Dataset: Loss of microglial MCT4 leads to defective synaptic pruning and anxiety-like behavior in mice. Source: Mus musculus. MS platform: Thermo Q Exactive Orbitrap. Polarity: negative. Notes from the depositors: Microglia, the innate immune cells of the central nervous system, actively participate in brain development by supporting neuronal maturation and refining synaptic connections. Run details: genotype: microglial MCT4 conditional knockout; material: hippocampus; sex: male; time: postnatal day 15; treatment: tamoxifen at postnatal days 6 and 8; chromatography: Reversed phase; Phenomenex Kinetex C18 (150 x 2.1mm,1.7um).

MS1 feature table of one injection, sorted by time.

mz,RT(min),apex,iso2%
115.029,2.19,5.3e3,-
198.078,2.19,3.0e4,-
151.025,2.19,1.9e4,-
187.061,2.19,1.6e4,-
188.093,2.19,1.5e4,-
214.073,2.19,1.3e4,-
160.014,2.19,1.2e4,-
148.025,2.19,1.1e4,-
106.016,2.19,1.1e4,-
216.088,2.19,1.0e4,-
171.041,2.19,7.6e3,-
224.093,2.19,7.3e3,-
154.040,2.19,7.2e3,-
266.116,2.19,6.5e3,-
158.022,2.19,6.3e3,-
191.093,2.19,6.3e3,-
169.026,2.19,6.0e3,-
176.020,2.19,5.3e3,-
240.100,2.19,5.3e3,-
203.093,2.19,5.1e3,-
229.047,2.19,4.5e3,-
786.507,2.21,1.9e4,-
164.082,2.21,5.3e3,-
235.073,2.21,4.9e3,-
241.217,2.21,4.0e3,-
185.154,2.22,2.1e4,-
241.084,2.22,5.5e3,-
297.243,2.23,2.4e4,-
146.054,2.23,1.1e4,-
106.043,2.23,1.0e4,-
110.023,2.23,3.8e3,-
183.067,2.24,1.4e4,-
243.100,2.24,5.5e3,-
146.071,2.25,2.4e4,-
131.043,2.25,9.5e3,-
134.058,2.25,7.9e3,-
172.050,2.25,6.9e3,-
612.385,2.25,5.7e3,-
389.350,2.25,4.4e3,-
598.370,2.25,6.1e3,-
